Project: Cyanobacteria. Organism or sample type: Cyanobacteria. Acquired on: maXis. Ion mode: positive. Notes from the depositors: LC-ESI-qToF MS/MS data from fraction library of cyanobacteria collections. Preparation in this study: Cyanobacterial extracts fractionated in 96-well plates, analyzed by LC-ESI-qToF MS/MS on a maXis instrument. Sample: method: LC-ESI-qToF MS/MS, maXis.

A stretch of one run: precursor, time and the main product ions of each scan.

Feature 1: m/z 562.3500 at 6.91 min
top [above 50% of base peak] at m/z 562.3505.
mid [4-15%] at m/z 477.2817, 476.2756, 291.1814, 220.1371.
low [below 4%] at m/z 560.3409, 546.4216, 534.3524, 525.3797, 479.2991, 478.2876, 448.2767, 361.2477, 347.2208, 346.1914, 344.2148, 318.1649, 317.1624, 304.1471, 290.1730, 218.0749, 210.0706, 209.1370, 204.0964, 177.1116, 153.1268, 142.0883, 137.0561.

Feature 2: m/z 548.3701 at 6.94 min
top [above 50% of base peak] at m/z 548.3689.
high [15-50%] at m/z 462.2935.
mid [4-15%] at m/z 546.3476, 538.3126, 535.2646, 529.3925, 519.2921, 512.3444, 465.3076, 463.2999, 461.9187, 460.2754, 458.2686, 395.1571, 365.2075, 323.1950, 323.1127, 306.2379, 291.1793, 226.1430, 225.1684, 179.0866, 177.1131, 155.0910, 145.1022, 139.1094, 133.0868, 109.0990.

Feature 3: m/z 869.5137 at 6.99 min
top [above 50% of base peak] at m/z 869.5137.
mid [4-15%] at m/z 355.2886.
low [below 4%] at m/z 865.0303, 859.4257, 846.4055, 841.5091, 827.0215, 813.4722, 756.0700, 755.1509, 750.3674, 734.7531, 724.6884, 692.8137, 677.4456, 520.2855, 514.1296, 467.8964, 345.0494, 341.2115, 330.0723, 298.1624, 291.1316, 278.1309, 272.8487, 226.9517, 210.0587, 167.0775.

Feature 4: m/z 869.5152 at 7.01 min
top [above 50% of base peak] at m/z 869.5139.
low [below 4%] at m/z 842.5269, 841.5245, 735.3889, 626.3875, 411.2457, 366.2450.

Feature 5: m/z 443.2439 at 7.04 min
top [above 50% of base peak] at m/z 443.2426.
mid [4-15%] at m/z 441.3218, 441.2809, 436.2306, 435.2542, 432.1870, 414.1771, 389.4641, 379.2025, 370.1913, 357.1920, 356.6955, 342.2487, 335.6786, 330.1190, 329.1722, 323.1873, 315.6712, 293.2236, 291.1517, 268.1219, 246.0625, 228.1046, 208.0522, 161.1344, 146.1107, 134.0954, 124.1140.

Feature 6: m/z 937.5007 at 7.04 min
top [above 50% of base peak] at m/z 869.5105.
high [15-50%] at m/z 892.5015, 872.5135, 870.5181.
mid [4-15%] at m/z 935.5349, 934.4764, 933.4872, 836.4783, 807.4315, 797.3062, 714.4212, 689.3808, 668.3893, 664.9205, 621.2581, 621.0646, 597.2996, 570.3657, 570.3134, 546.3536, 491.3799, 466.1755, 398.1573, 392.2145, 336.7406, 291.0533, 235.1376, 174.1061.

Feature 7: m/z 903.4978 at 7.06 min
top [above 50% of base peak] at m/z 903.4980.
mid [4-15%] at m/z 548.3725.
low [below 4%] at m/z 818.9299, 766.4478, 759.3926, 716.4971, 694.3119, 664.4071, 606.7389, 567.4459, 565.3807, 549.3630, 471.3031, 464.3110, 462.3158, 445.2473, 374.2229, 349.1797, 342.6648, 333.1598, 308.1874, 270.1625, 226.9587, 213.0982, 207.0864, 173.1331, 158.0793, 131.0805.

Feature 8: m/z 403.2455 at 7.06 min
top [above 50% of base peak] at m/z 403.2437.
mid [4-15%] at m/z 400.3128, 390.9422, 283.2691.
low [below 4%] at m/z 401.2728, 400.3722, 400.0855, 394.9111, 388.0865, 335.6858, 281.0058, 232.8784, 227.0984, 223.0852.

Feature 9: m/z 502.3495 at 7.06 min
top [above 50% of base peak] at m/z 502.3505.
high [15-50%] at m/z 460.3423, 442.3307, 441.2246, 381.2024.
mid [4-15%] at m/z 484.3665, 482.3696, 447.1349, 444.0385, 443.3396, 442.2324, 414.3308, 413.2273, 374.1729, 323.2230, 321.1810, 307.1994, 300.1966, 265.1740, 255.1361, 229.1937, 195.1121, 183.1253, 175.1133, 165.1355, 143.0832, 114.0919, 109.0655.

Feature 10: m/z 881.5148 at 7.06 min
top [above 50% of base peak] at m/z 881.5114, 244.1327.
high [15-50%] at m/z 549.3765, 548.3647, 422.2408, 355.2776, 245.1366, 134.0987.
mid [4-15%] at m/z 863.5177, 706.4423, 698.6716, 432.2820, 409.2017, 404.2725, 387.3184, 361.2392, 349.2467, 288.1437, 276.1780, 267.1462, 263.1457, 246.1436, 217.1588, 216.9184, 204.0757, 199.1434, 128.1034, 112.0876.

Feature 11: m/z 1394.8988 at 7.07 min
top [above 50% of base peak] at m/z 870.5134, 869.5130.
high [15-50%] at m/z 871.5221.
mid [4-15%] at m/z 872.5257, 869.7735, 869.0965, 860.9598, 548.3483, 480.4031, 342.1933.
low [below 4%] at m/z 1019.8367, 897.9120, 870.7547, 869.6951, 863.3968, 764.4385, 627.3247, 569.4009, 562.3560, 551.3845, 494.3224, 494.2029, 467.0481, 425.2306, 393.2951, 334.1632, 308.2153, 301.1768.

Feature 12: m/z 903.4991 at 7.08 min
top [above 50% of base peak] at m/z 903.4971.
mid [4-15%] at m/z 548.3741.
low [below 4%] at m/z 884.6860, 876.5123, 875.4920, 860.5459, 817.5641, 706.6650, 704.2333, 671.3599, 555.2943, 550.3643, 549.3726, 492.9078, 487.7074, 478.2900, 464.2997, 460.2216, 374.2694, 366.2365, 348.0800, 313.2254, 312.1731, 296.1929, 269.1201, 239.1281, 226.9502, 173.0966.

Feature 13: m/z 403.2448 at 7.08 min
top [above 50% of base peak] at m/z 403.2441.
high [15-50%] at m/z 400.3144.
mid [4-15%] at m/z 401.3085.
low [below 4%] at m/z 401.2451, 359.2185, 356.9249, 334.0435, 315.8658, 306.6696, 291.1160, 235.1255, 231.1445, 214.1748, 197.0800, 151.1112, 140.0404, 136.9859.

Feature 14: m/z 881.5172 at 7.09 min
top [above 50% of base peak] at m/z 881.5138, 244.1339.
high [15-50%] at m/z 245.1362.
mid [4-15%] at m/z 639.3845, 548.3661, 443.7466, 432.2823, 425.1940, 423.2568, 422.2380, 387.1777, 361.2432, 355.2806, 326.2483, 318.1714, 290.1735, 262.1460, 234.1530, 171.1458, 134.0950.
low [below 4%] at m/z 860.7385, 799.8599, 556.2867, 536.3052, 299.1322, 275.1733, 182.1195, 100.1166.

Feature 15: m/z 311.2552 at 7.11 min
top [above 50% of base peak] at m/z 311.2555.
mid [4-15%] at m/z 309.2372, 309.2037, 309.1672, 309.1252, 308.7509, 292.1924, 291.1523, 281.1599, 259.1324, 243.8949, 236.1677, 215.0410, 213.0348, 201.0763, 185.1026, 183.0934, 170.1505, 163.0249, 148.9928, 131.1218, 117.0707.

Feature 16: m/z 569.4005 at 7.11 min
top [above 50% of base peak] at m/z 346.1968, 260.1253.
high [15-50%] at m/z 569.4033, 566.3871, 536.3679, 347.2010.
mid [4-15%] at m/z 566.3384, 555.2670, 535.4122, 522.3901, 498.3275, 484.3690, 481.3092, 430.2287, 423.2106, 413.2670, 362.9177, 362.2772, 349.2044, 301.1602, 278.1743, 278.1345, 261.1256, 253.1283, 227.2129, 161.1195, 117.0673, 108.0910.

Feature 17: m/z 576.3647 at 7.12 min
top [above 50% of base peak] at m/z 576.3675.
high [15-50%] at m/z 532.3682, 530.3614, 324.1763, 210.1425.
mid [4-15%] at m/z 573.3527, 556.3556, 531.3748, 509.2903, 467.2083, 460.2949, 438.4457, 376.3251, 367.2225, 339.2749, 320.1395, 314.1777, 310.1602, 306.1641, 293.1526, 273.1285, 237.1720, 229.1039, 222.1503, 222.1295, 196.1319, 185.1324, 173.1021.

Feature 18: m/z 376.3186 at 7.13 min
top [above 50% of base peak] at m/z 376.3189.
mid [4-15%] at m/z 195.1230.
low [below 4%] at m/z 374.3213, 374.2254, 373.2500, 335.1577, 332.7608, 324.2047, 315.2190, 312.2542, 312.1523, 311.2508, 307.3394, 301.2187, 288.9149, 288.8608, 280.1676, 275.2012, 269.1954, 260.1007, 227.1797, 212.8923, 196.1248, 177.1051, 164.1168, 151.0917, 149.1336, 125.1362.

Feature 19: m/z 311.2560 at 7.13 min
top [above 50% of base peak] at m/z 311.2563.
mid [4-15%] at m/z 309.1306, 295.2245, 269.0354, 202.7787, 183.0636, 178.9139, 158.9616, 131.0009.

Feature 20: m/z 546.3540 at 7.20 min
top [above 50% of base peak] at m/z 546.3542.
high [15-50%] at m/z 460.2887.
mid [4-15%] at m/z 544.3368, 543.3902, 464.1927, 461.2824, 460.3328, 447.9691, 389.8023, 382.3797, 350.2223, 348.7155, 337.2597, 292.1489, 280.1953, 254.1455, 223.1122, 205.1037, 168.1339, 167.1392, 162.0909, 151.0795, 148.0709, 145.1022, 135.0756, 130.0709, 121.0993, 111.0445.

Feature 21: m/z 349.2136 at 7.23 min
top [above 50% of base peak] at m/z 349.2120.
mid [4-15%] at m/z 347.1949, 333.2956, 210.1824, 151.0950.
low [below 4%] at m/z 335.2809, 331.2623, 320.8797, 317.2783, 311.1221, 293.1858, 281.9205, 281.1758, 269.1948, 267.1670, 242.9470, 215.0346, 211.1732, 209.8997, 207.9464, 196.1655, 195.1370, 188.1445, 175.1527, 133.0867, 126.0571, 97.1016.

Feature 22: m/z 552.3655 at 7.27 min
top [above 50% of base peak] at m/z 552.3651, 278.1362.
high [15-50%] at m/z 550.3833, 206.0758.
mid [4-15%] at m/z 550.3447, 549.3809, 534.3536, 495.3692, 494.3657, 481.2661, 476.3511, 464.3123, 332.1836, 317.1794, 309.1771, 292.1578, 279.1419, 271.2530, 220.0959, 182.1194.
low [below 4%] at m/z 549.2556, 494.1898, 414.9510, 298.2171, 278.0974, 260.1197, 179.1449, 159.0819.

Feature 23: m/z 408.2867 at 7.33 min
top [above 50% of base peak] at m/z 408.2850.
mid [4-15%] at m/z 406.7213, 406.2117, 403.2247, 364.8228, 360.8647, 346.1404, 327.1782, 326.8687, 272.2668, 253.1689, 238.1748, 237.1500, 227.0654, 213.1331, 208.1273, 155.9668, 109.0967.

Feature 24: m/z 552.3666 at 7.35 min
top [above 50% of base peak] at m/z 552.3681, 292.1512.
high [15-50%] at m/z 206.0780.
mid [4-15%] at m/z 550.3438, 536.3704, 534.3616, 528.9880, 520.4028, 515.3804, 514.2830, 490.3648, 467.3263, 466.3269, 464.2779, 420.3938, 398.3084, 370.1877, 297.2421, 294.1588, 293.1545, 291.9982, 232.1412, 208.0845, 207.0809, 193.1158, 168.1055, 158.0770, 121.1037.

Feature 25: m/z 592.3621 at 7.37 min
top [above 50% of base peak] at m/z 592.3627, 374.1931.
high [15-50%] at m/z 375.1959, 329.1934, 328.1883, 262.1788.
mid [4-15%] at m/z 590.3767, 589.3640, 575.3409, 574.3453, 560.3336, 559.9995, 549.3357, 533.3527, 532.3470, 525.2961, 480.2643, 479.2311, 407.2079, 392.3115, 348.1850, 318.1649, 288.1593, 279.1144, 220.1334, 173.0784, 158.9619, 139.1047.

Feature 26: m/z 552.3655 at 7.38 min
top [above 50% of base peak] at m/z 552.3632, 292.1511.
high [15-50%] at m/z 518.3994, 293.1497, 277.1633.
mid [4-15%] at m/z 550.3665, 549.4955, 538.3818, 530.3030, 508.3786, 480.4824, 469.1115, 464.3105, 424.2838, 331.2052, 323.1735, 318.1234, 278.1365, 229.1158, 212.1351, 206.0762, 185.1339, 185.1160, 162.0885, 150.0392, 143.0906, 135.0826, 129.0718.

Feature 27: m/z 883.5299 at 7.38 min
top [above 50% of base peak] at m/z 883.5297.
mid [4-15%] at m/z 533.3782, 530.3570, 428.8878, 368.2795, 353.1936.
low [below 4%] at m/z 881.3334, 856.5368, 756.4316, 645.2485, 608.8941, 598.0400, 532.4501, 532.3482, 518.3807, 494.5534, 476.2599, 460.8712, 430.2533, 394.2911, 348.1729, 313.1860, 262.1764, 235.0769, 216.9272, 193.1049, 177.1343, 168.0643.

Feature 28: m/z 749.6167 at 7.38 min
top [above 50% of base peak] at m/z 386.3007.
high [15-50%] at m/z 387.3015.
mid [4-15%] at m/z 709.3831, 699.8991, 583.3062, 563.3297, 532.3812, 530.3030, 392.3121, 388.3256, 383.2366, 377.3316, 363.2356, 358.1634, 351.1617, 339.1595, 262.1729, 260.1265, 187.0736, 154.0566.
low [below 4%] at m/z 661.3644, 603.7922, 570.8442, 552.3580, 375.2484, 364.1318, 306.1264, 280.1761.

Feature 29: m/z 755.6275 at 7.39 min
top [above 50% of base peak] at m/z 392.3115, 262.1779.
high [15-50%] at m/z 393.3152, 386.3016, 374.3013, 263.1775.
mid [4-15%] at m/z 738.4915, 663.3569, 646.2853, 633.4323, 625.4429, 542.2310, 491.3408, 457.1997, 431.1372, 394.3199, 388.3087, 387.3061, 375.3110, 334.2111, 259.0842, 248.2093, 222.1887, 203.1417, 182.9748, 147.0845, 136.0744, 109.1031.

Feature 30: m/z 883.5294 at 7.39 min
top [above 50% of base peak] at m/z 883.5294.
mid [4-15%] at m/z 531.3519, 530.3577.
low [below 4%] at m/z 841.4047, 749.4258, 714.4595, 698.8518, 672.5285, 671.7545, 669.2755, 650.3802, 610.2160, 538.3819, 529.3776, 519.2693, 517.0178, 513.2052, 466.2320, 423.3251, 386.2997, 374.3018, 349.2139, 324.1797, 305.1730, 265.9594, 215.1373, 191.1434, 171.0811.

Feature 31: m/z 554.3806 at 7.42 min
top [above 50% of base peak] at m/z 554.3802, 552.3682, 278.1360.
high [15-50%] at m/z 551.3586, 279.1414, 206.0772.
mid [4-15%] at m/z 551.4879, 550.9131, 545.0612, 513.2859, 464.3085, 445.3022, 402.3423, 388.2633, 374.1848, 371.2432, 368.1456, 337.2596, 335.2559, 292.1524, 277.0995, 250.1422, 229.0825, 207.0777, 199.0941, 194.1322, 173.0968, 166.0833.

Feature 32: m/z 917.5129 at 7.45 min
top [above 50% of base peak] at m/z 917.5127.
high [15-50%] at m/z 914.5386, 878.7638, 858.4799, 850.1030, 807.8896, 789.6869, 741.2136, 697.1680, 588.7789, 570.3847, 552.3639, 442.1660, 434.4573, 421.1977, 361.9395, 357.2068, 326.9084, 314.1806, 313.1760, 288.9214, 277.1921, 255.1712, 247.1784, 226.9570, 222.9931, 198.1122, 190.1264.

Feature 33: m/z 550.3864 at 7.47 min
top [above 50% of base peak] at m/z 550.3854.
high [15-50%] at m/z 464.3106, 278.1386.
mid [4-15%] at m/z 548.3694, 465.3170, 292.1521, 206.0781.
low [below 4%] at m/z 547.3503, 547.2847, 518.3512, 510.7909, 466.3284, 462.3025, 440.2975, 346.1964, 305.9138, 297.2009, 273.1709, 251.1937, 247.7797, 241.1237, 236.1173, 231.0599, 207.0830, 176.0762, 167.0723, 152.0669, 111.1121.

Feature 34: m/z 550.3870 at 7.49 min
top [above 50% of base peak] at m/z 550.3854.
mid [4-15%] at m/z 465.3132, 464.3137, 292.1495.
low [below 4%] at m/z 548.3631, 547.8484, 535.3625, 534.3526, 533.5343, 522.7991, 495.3901, 493.2881, 466.3174, 465.5269, 462.2819, 390.2661, 380.1995, 374.3274, 324.2763, 301.9860, 299.1668, 280.1494, 279.1409, 278.1356, 226.1339, 221.0597, 210.1440, 206.0786.

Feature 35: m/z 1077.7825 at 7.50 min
top [above 50% of base peak] at m/z 550.3862.
high [15-50%] at m/z 551.3892.
mid [4-15%] at m/z 1075.5166, 660.3687, 553.3729, 552.3812, 551.4412, 550.3271, 548.3663, 546.3523, 536.3548, 435.1799, 372.1664, 292.1502, 273.1907, 265.1776, 256.9677, 179.1078.
low [below 4%] at m/z 1049.5238, 1007.5383, 801.4090, 626.3339, 549.9000, 464.3079, 374.3085, 330.2072, 210.1424, 174.9371.

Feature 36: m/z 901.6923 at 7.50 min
top [above 50% of base peak] at m/z 551.3896, 550.3856.
high [15-50%] at m/z 552.3734.
mid [4-15%] at m/z 899.6077, 899.1780, 834.7493, 830.9469, 778.4468, 722.4719, 698.8882, 599.2864, 553.8487, 553.4033, 548.3620, 534.3621, 517.3750, 467.3111, 466.3048, 464.3132, 433.1022, 432.2577, 429.1680, 419.2194, 401.1895, 387.3072, 362.1973, 292.1524, 250.1759.

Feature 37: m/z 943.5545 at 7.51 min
top [above 50% of base peak] at m/z 943.5516.
mid [4-15%] at m/z 935.2584, 853.5834, 645.8449, 598.8333, 594.4337, 591.3827, 590.3597, 578.3270, 566.4183, 529.3682, 527.2455, 524.8307, 518.3715, 508.3380, 492.3867, 484.2152, 471.0574, 465.2653, 460.2859, 387.2797, 383.2209, 367.0048, 328.0685, 242.1602, 226.9507, 219.1434, 149.1287.

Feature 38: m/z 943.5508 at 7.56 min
top [above 50% of base peak] at m/z 943.5503.
mid [4-15%] at m/z 922.5516, 879.2068, 826.4927, 499.3937, 412.1383, 380.3003, 226.9518, 137.1304.
low [below 4%] at m/z 917.6957, 820.8283, 818.4351, 806.5046, 769.5096, 685.4308, 617.7653, 555.2240, 402.2864, 356.9850, 343.2290, 333.1638, 330.1698, 308.1527, 288.1507, 208.0902, 174.0957, 131.0874, 57.8919.

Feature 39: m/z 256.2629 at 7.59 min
top [above 50% of base peak] at m/z 256.2637.
low [below 4%] at m/z 246.0817, 240.2625, 237.7398, 214.9090, 214.0324, 199.9462, 189.1647, 187.1118, 185.1486, 185.1296, 175.1193, 171.1124, 165.0949, 158.1147, 158.0896, 148.0831, 147.1159, 147.0870, 144.1306, 143.0885, 135.1164, 133.1075, 131.0892, 122.1046, 119.0863, 117.0706, 102.0950.

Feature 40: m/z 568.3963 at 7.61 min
top [above 50% of base peak] at m/z 568.3971, 292.1521.
high [15-50%] at m/z 566.3652, 518.4016, 346.1961, 293.1516, 206.0779.
mid [4-15%] at m/z 552.4151, 551.3997, 550.3865, 537.3801, 536.2964, 519.4153, 517.0402, 510.4025, 483.3267, 482.3296, 386.1214, 381.2210, 354.2455, 321.2228, 306.1577, 260.1255, 242.2005, 239.0699, 135.0840, 109.0678, 105.0706.

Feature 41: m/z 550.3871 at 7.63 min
top [above 50% of base peak] at m/z 550.3862.
high [15-50%] at m/z 464.3130.
mid [4-15%] at m/z 548.3658, 547.3623, 465.3139.
low [below 4%] at m/z 547.4187, 535.6146, 533.3967, 529.4050, 529.3364, 528.3981, 524.3660, 495.3959, 486.2278, 466.3201, 462.2995, 416.1445, 413.1413, 369.2274, 363.1982, 329.1860, 328.1870, 320.8734, 276.1232, 273.1646, 264.7792, 236.1248, 161.1295.

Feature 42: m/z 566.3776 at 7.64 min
top [above 50% of base peak] at m/z 566.3800, 292.1526.
high [15-50%] at m/z 293.1539, 206.0781.
mid [4-15%] at m/z 564.3970, 564.3433, 548.3985, 548.3612, 529.8173, 518.3972, 509.3893, 490.3634, 449.9473, 435.3005, 343.2920, 339.2502, 338.2512, 334.1275, 321.1444, 265.1647, 264.1603, 226.9541, 211.2027, 208.1306, 207.0818, 158.9692, 147.0797, 136.0721.

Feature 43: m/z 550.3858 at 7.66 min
top [above 50% of base peak] at m/z 550.3853, 548.3709.
high [15-50%] at m/z 464.3133, 462.2962.
mid [4-15%] at m/z 547.3585, 546.7122, 545.2844, 540.3320, 534.0952, 530.3622, 465.3107, 463.2979, 460.3156, 386.2698, 378.8694, 304.1896, 295.2073, 288.9283, 267.1712, 236.1307, 226.9457, 226.8947, 223.1151, 220.9324, 210.1423, 151.0599, 131.0875, 94.0702.

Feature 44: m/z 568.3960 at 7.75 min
top [above 50% of base peak] at m/z 568.3958.
high [15-50%] at m/z 292.1521.
mid [4-15%] at m/z 566.3801, 565.3999, 565.3783, 552.3625, 523.2524, 506.3565, 462.2908, 459.0442, 430.9088, 427.3229, 362.9201, 345.1751, 335.2306, 314.2974, 299.2082, 293.1561, 283.1991, 263.1794, 236.0849, 206.0805, 180.1027, 179.0013, 161.0966, 150.0903, 141.0719, 117.0899.

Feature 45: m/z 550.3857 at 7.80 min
top [above 50% of base peak] at m/z 550.3845, 548.3698.
high [15-50%] at m/z 462.3010.
mid [4-15%] at m/z 542.1749, 529.3725, 526.2723, 523.0309, 477.7809, 464.3122, 463.2947, 461.3111, 438.9078, 436.2308, 405.1938, 385.0346, 364.3215, 335.2450, 333.9525, 328.1914, 303.1733, 218.9960, 169.0901, 165.1203, 155.0635.
low [below 4%] at m/z 548.8082, 190.1073, 161.0915, 149.1287.

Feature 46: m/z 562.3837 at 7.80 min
top [above 50% of base peak] at m/z 292.1521.
high [15-50%] at m/z 562.3875, 206.0782.
mid [4-15%] at m/z 559.3398, 548.3672, 532.3701, 490.3342, 478.2901, 472.3061, 462.2977, 388.0790, 332.2107, 325.2769, 293.1544, 248.1651, 239.1405, 193.0632, 158.9606, 156.0988.
low [below 4%] at m/z 560.3272, 542.3185, 532.4221, 446.2932, 251.1432, 210.1423, 202.1245, 187.0516, 166.0961.

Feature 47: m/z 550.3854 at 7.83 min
top [above 50% of base peak] at m/z 550.3853, 548.3688.
high [15-50%] at m/z 464.3130.
mid [4-15%] at m/z 548.1136, 466.3026, 465.3181, 462.2957, 192.1323.
low [below 4%] at m/z 526.7928, 507.2140, 505.1869, 472.9624, 463.3058, 441.2082, 387.6987, 370.1148, 354.1889, 329.1946, 318.3289, 275.1547, 273.1741, 219.9837, 210.1454, 194.1155, 180.0572, 177.0837, 135.0778, 108.0805.

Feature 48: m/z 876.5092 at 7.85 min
top [above 50% of base peak] at m/z 876.5109.
mid [4-15%] at m/z 814.5047, 752.3720, 662.3781, 386.2398.
low [below 4%] at m/z 874.5690, 859.5034, 858.4772, 832.5010, 815.5029, 776.7986, 757.4538, 748.2264, 709.5786, 666.0559, 652.3560, 618.3551, 487.7034, 387.2524, 343.1075, 329.1907, 314.8517, 310.0004, 293.1592, 260.8792, 211.1361, 170.1582, 112.9110.

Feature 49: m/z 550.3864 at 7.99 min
top [above 50% of base peak] at m/z 550.3853.
high [15-50%] at m/z 548.3784.
mid [4-15%] at m/z 547.3533, 530.4084, 505.2242, 480.2469, 464.3159, 462.3252, 462.2909, 446.2019, 430.3193, 417.1113, 415.1098, 413.9306, 409.1501, 397.2211, 308.1006, 296.0801, 276.2687, 274.1819, 266.1736, 200.1009, 197.1416, 186.0949, 177.1078, 158.0270, 144.0803, 119.0862.

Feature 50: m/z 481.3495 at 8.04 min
top [above 50% of base peak] at m/z 481.3493.
high [15-50%] at m/z 467.3771, 466.3715, 412.3179.
mid [4-15%] at m/z 479.2395, 464.5099, 461.2470, 454.2126, 415.2798, 411.2903, 384.3008, 367.2068, 350.2558, 345.8914, 311.2455, 283.1756, 281.9444, 242.2902, 223.0705, 216.0694, 195.1346, 171.1227, 168.1365, 168.0642, 140.0616, 135.0015, 117.0684, 78.8893.

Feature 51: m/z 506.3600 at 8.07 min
top [above 50% of base peak] at m/z 506.3564.
high [15-50%] at m/z 434.2991.
mid [4-15%] at m/z 504.2825, 503.3662, 501.2450, 485.8055, 447.3578, 442.8690, 435.3051, 419.2065, 398.1728, 397.2202, 391.1310, 374.3075, 370.2599, 356.2066, 321.2828, 291.1855, 287.1545, 284.2882, 263.8370, 254.2847, 246.9342, 232.1378, 154.0612, 143.0641.
